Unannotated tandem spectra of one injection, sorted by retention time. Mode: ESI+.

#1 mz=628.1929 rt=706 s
149.043:8.4
167.054:9.5
207.031:9.4
208.037:4.9
223.063:49.5
224.062:5.4
225.041:40.5
226.039:8.2
258.989:6.0
266.997:15.7
267.994:5.4
281.049:18.1
282.055:10.5
283.032:6.6
284.062:5.6
285.011:20.6
297.077:10.4
299.061:42.9
341.020:18.8
343.007:7.2
355.003:5.2
355.070:72.1
356.068:17.2
357.053:4.9
359.034:9.0
360.028:5.1
371.038:5.2
371.101:100.0
372.103:37.3
373.096:18.3
374.081:6.0
445.120:16.6
446.113:8.4
447.122:13.8
448.120:5.2
625.398:5.0

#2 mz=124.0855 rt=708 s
96.035:5.1
115.963:1.8
116.973:4.6
124.086:100.0

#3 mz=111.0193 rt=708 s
78.997:13.8
88.003:89.6
88.088:13.4
88.994:16.0
90.092:4.1
97.008:100.0
98.004:9.7
100.007:14.9
106.014:20.5
109.019:10.8

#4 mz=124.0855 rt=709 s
78.020:2.2
80.048:4.0
83.059:2.4
102.956:3.4
115.958:1.6
122.081:1.9
124.086:100.0

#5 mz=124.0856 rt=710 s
80.033:2.6
83.056:2.5
116.961:1.7
124.085:100.0

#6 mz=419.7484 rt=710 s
86.095:100.0
116.982:39.5
124.997:86.9
142.979:90.8
150.980:36.8
157.032:30.3
163.015:63.1
167.004:31.6
170.993:52.6
177.990:29.0
184.069:71.0
195.063:29.0
196.028:36.8
204.987:36.8
205.048:30.3
207.059:57.9
209.045:29.0
211.018:31.6
223.044:39.5
224.972:39.5
233.056:47.4
239.028:42.1
264.066:47.4
293.981:32.9
310.117:31.6
337.167:69.7
339.223:40.8
351.189:42.1
358.167:40.8
361.161:35.5
361.186:50.0
381.723:32.9
383.025:36.8
396.710:31.6
399.772:42.1
402.267:42.1

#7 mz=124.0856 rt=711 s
78.031:1.3
83.055:1.2
112.953:1.9
114.862:0.8
115.966:2.3
121.088:0.9
122.028:2.0
124.085:100.0

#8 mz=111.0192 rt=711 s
78.998:21.8
84.079:10.6
88.004:61.2
94.923:6.4
97.009:100.0
98.005:24.5
100.010:14.8
109.018:26.4
111.016:10.9

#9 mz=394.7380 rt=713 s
86.094:46.0
106.988:56.0
129.981:46.0
133.083:40.0
133.972:66.0
138.999:40.0
140.983:100.0
142.997:36.0
150.978:42.0
160.990:40.0
167.010:36.0
184.069:38.0
186.999:34.0
190.998:68.0
197.006:42.0
200.996:46.0
233.051:72.0
240.052:38.0
242.004:44.0
253.077:54.0
286.028:46.0
311.149:86.0
312.153:52.0
313.160:64.0
329.158:46.0
329.179:36.0
331.171:48.0
333.164:78.0
339.174:54.0
341.169:42.0
346.203:44.0
352.279:66.0
357.189:28.0
377.302:28.0
393.228:38.0
394.738:54.0

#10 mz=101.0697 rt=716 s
76.932:10.2
79.992:7.4
89.000:6.5
101.070:100.0

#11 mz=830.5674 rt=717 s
86.095:10.7
95.085:2.4
124.999:4.7
146.980:34.9
184.073:61.6
282.276:2.0
284.005:2.8
340.287:2.1
341.305:4.7
467.241:2.0
479.328:2.0
489.238:5.0
504.350:5.7
625.520:5.5
626.527:5.5
626.569:2.0
627.532:5.8
628.543:2.7
645.482:2.4
646.518:2.6
647.502:46.8
648.445:2.3
648.503:14.2
649.519:14.3
650.523:10.7
732.572:2.0
770.480:2.1
771.410:4.9
771.496:41.2
772.500:19.6
773.510:14.3
774.512:4.4
826.525:2.6
826.570:2.1
828.553:6.9
830.568:100.0

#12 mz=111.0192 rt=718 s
78.999:50.8
88.002:59.8
97.009:100.0
100.007:13.9
106.010:42.6
109.017:18.0

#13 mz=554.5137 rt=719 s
145.121:3.5
225.038:3.1
251.140:4.3
252.268:35.3
264.215:5.8
264.268:100.0
265.272:36.2
270.287:5.4
282.279:19.0
352.846:4.0
371.100:5.0
506.491:10.2
518.491:11.4
519.500:7.8
520.513:3.0
536.442:6.5
536.506:93.2
537.508:22.9
538.516:9.6
551.627:13.2
552.446:3.8
552.539:3.9
552.640:3.1

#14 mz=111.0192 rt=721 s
78.999:10.3
80.000:10.9
88.004:100.0
88.032:10.6
89.001:10.3
97.009:53.2
97.998:26.9
100.011:29.2
101.011:8.0
106.015:22.8

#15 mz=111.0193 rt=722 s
78.998:7.4
88.004:44.7
89.001:12.6
97.009:100.0
97.895:8.7
97.998:10.0
98.017:13.6
104.948:6.5
106.012:8.4
109.013:17.2

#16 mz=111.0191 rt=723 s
78.999:19.9
88.005:53.6
89.004:15.7
97.008:100.0
99.955:22.9
100.010:30.7
105.996:19.3
109.017:10.2

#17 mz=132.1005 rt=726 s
78.999:13.0
83.997:16.5
86.094:100.0
87.098:16.1
88.003:21.4
88.052:10.3
100.012:14.3
111.019:58.5
112.018:29.5
115.962:13.0
120.025:9.8
121.957:10.3
130.025:12.5
132.100:88.4

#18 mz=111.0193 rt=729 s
78.999:30.2
88.003:39.5
93.001:10.3
97.008:100.0
98.001:19.2
99.015:14.8
100.011:60.9
101.904:5.9
106.014:31.0
107.011:14.0
109.019:21.0
111.020:9.2

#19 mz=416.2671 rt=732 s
81.033:16.1
83.083:7.6
85.028:10.2
97.028:14.1
130.999:8.5
145.014:15.0
174.864:8.5
185.048:7.6
201.046:8.5
220.044:7.9
226.037:7.6
239.052:7.6
240.975:7.3
245.025:8.2
245.046:7.9
260.053:7.9
267.120:9.0
282.277:19.8
314.723:11.9
331.181:8.5
342.190:10.2
344.270:7.9
354.204:9.6
358.168:10.2
394.243:7.3
395.062:7.3
395.752:100.0
396.254:70.1
396.750:34.7
397.754:13.8
398.233:7.6
404.752:59.9
405.259:26.6
405.758:45.5
406.247:10.4
406.289:7.9

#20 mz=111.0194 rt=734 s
79.001:11.3
88.004:100.0
97.010:58.1
98.000:15.3
100.016:25.6
104.894:21.2

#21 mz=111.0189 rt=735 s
82.039:19.2
83.996:25.8
88.003:85.8
91.009:18.3
97.009:72.5
98.002:23.3
100.012:100.0
101.011:17.5
109.018:22.5

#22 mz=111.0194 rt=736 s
78.999:38.8
88.002:33.5
89.005:16.4
97.009:100.0
100.011:34.2
106.014:27.6
109.018:24.3

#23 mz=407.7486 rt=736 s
86.098:96.1
97.099:29.7
122.102:18.8
125.000:46.1
137.054:20.3
142.989:22.7
147.119:21.1
154.997:21.1
163.013:35.9
164.012:18.8
173.012:43.0
179.971:25.8
184.070:100.0
190.997:20.3
197.010:27.3
198.041:26.6
198.982:26.6
199.001:32.8
218.030:23.4
225.041:29.7
227.031:34.4
234.059:19.5
235.030:22.7
239.030:37.5
239.964:23.4
255.063:26.6
281.103:21.9
283.038:28.9
283.260:24.2
318.100:19.5
335.155:24.2
337.163:62.5
339.162:83.6
389.258:52.3
398.774:21.9
405.262:31.2

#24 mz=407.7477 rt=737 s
77.005:20.5
87.101:18.9
154.994:22.7
157.021:29.5
163.017:44.7
167.006:20.5
170.997:21.2
173.001:30.3
174.989:54.5
175.023:25.8
179.005:22.0
184.072:57.6
185.005:21.2
190.007:42.4
199.020:29.5
201.004:34.1
225.036:24.2
225.947:18.9
233.050:29.5
239.035:22.7
248.105:20.5
269.012:19.7
283.033:22.7
314.037:18.9
324.059:26.5
337.170:100.0
338.168:28.8
339.166:31.1
340.160:28.8
350.197:19.7
352.169:18.9
363.302:21.2
380.770:40.9
381.266:31.8
390.234:25.0
398.267:22.0

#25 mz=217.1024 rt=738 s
133.935:13.1
134.934:7.2
136.929:14.4
156.066:8.6
161.093:9.0
176.958:5.0
217.105:100.0

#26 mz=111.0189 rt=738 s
78.999:13.5
87.004:6.4
88.005:100.0
97.010:82.9
98.001:30.7
98.870:12.4
98.902:11.2
99.050:9.6
100.009:8.8
106.012:31.5
109.023:15.5
111.018:11.6

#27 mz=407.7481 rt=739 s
124.969:28.1
124.996:65.8
145.017:25.4
152.993:24.6
157.022:27.2
163.011:55.3
165.016:25.4
166.948:25.4
169.015:25.4
184.072:35.1
185.014:25.4
189.005:54.4
190.997:27.2
197.048:25.4
199.001:40.4
199.029:30.7
203.020:70.2
211.004:25.4
212.039:26.3
215.023:32.4
215.045:32.4
227.011:32.4
238.124:34.2
283.265:26.3
319.155:29.0
334.180:29.0
337.164:77.2
338.168:59.7
378.206:29.8
389.732:29.8
390.269:26.3
396.755:31.6
398.258:100.0
405.185:27.2
405.223:27.2
405.256:33.3

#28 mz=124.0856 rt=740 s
78.032:1.6
83.053:1.9
115.961:1.0
124.085:100.0

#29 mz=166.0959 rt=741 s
107.058:6.7
120.076:8.0
124.085:19.0
125.084:10.0
126.126:6.4
149.018:8.7
149.079:5.4
166.096:100.0

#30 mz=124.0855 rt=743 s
83.062:1.5
84.044:0.9
116.971:1.0
124.085:100.0

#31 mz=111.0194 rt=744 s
78.997:97.4
88.000:86.5
93.001:16.0
97.008:100.0
97.990:21.8
98.014:23.7
109.019:29.5

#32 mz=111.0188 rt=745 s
83.062:31.8
88.004:92.0
97.010:100.0
100.014:28.4
109.022:34.1

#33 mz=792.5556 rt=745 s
124.999:4.0
184.072:100.0
185.078:14.0
186.076:4.9
354.276:5.1
385.276:3.6
651.536:70.2
652.539:35.9
653.542:5.8
788.603:26.6
789.612:11.7
790.549:3.5
792.556:50.6

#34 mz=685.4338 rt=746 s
81.029:2.9
120.962:2.4
125.000:2.8
129.972:3.5
184.043:3.3
184.071:75.8
185.080:4.4
229.142:4.9
251.164:2.5
258.222:2.7
259.243:2.4
287.141:2.5
293.237:2.7
324.975:2.5
341.288:2.9
351.049:2.6
355.196:2.5
368.223:3.8
384.948:2.4
408.206:3.7
496.277:2.5
497.306:4.5
549.024:4.3
549.507:3.5
563.510:2.5
597.935:2.7
665.453:3.8
682.716:2.4
683.419:4.7
683.584:3.7
683.659:3.0
685.438:100.0

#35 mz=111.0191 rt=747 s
78.998:21.8
79.994:36.6
84.993:35.7
88.003:100.0
88.999:35.7
97.009:87.1
100.015:19.8
105.989:20.8
106.016:94.1
109.018:35.7

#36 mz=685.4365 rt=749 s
86.096:1.4
109.097:1.5
124.997:2.4
145.086:1.4
175.011:1.7
184.072:40.9
219.217:1.3
237.223:2.8
264.269:3.1
267.173:1.3
371.094:1.5
496.266:2.2
547.469:9.2
548.472:2.1
590.526:1.6
608.381:1.5
609.397:2.6
664.173:2.4
665.461:1.7
682.631:1.4
683.433:2.3
683.499:1.9
683.585:2.0
685.435:100.0

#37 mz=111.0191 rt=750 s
78.999:42.1
88.004:60.2
92.946:14.3
97.006:100.0
98.000:50.4
100.012:23.3
109.018:36.8

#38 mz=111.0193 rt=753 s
88.003:100.0
97.007:33.1
106.014:26.0
109.016:37.7

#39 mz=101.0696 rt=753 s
79.996:4.1
89.001:11.2
101.069:100.0

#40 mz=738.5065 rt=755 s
124.997:6.1
184.072:100.0
185.075:8.9
186.078:4.4
203.178:6.1
311.258:14.6
597.487:77.3
598.493:37.3
599.493:5.6
601.508:4.6
734.570:21.1
735.503:5.3
735.573:42.6
736.572:11.4
738.509:57.7

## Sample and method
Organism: Mus musculus
Mass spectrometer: Bruker impact HD (Q-TOF)
Preparation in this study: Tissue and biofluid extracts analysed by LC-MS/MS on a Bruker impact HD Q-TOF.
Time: embryonic day 17.5
Dataset: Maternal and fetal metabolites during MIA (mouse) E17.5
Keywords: Microbiome, pregnancy, fetomaternal
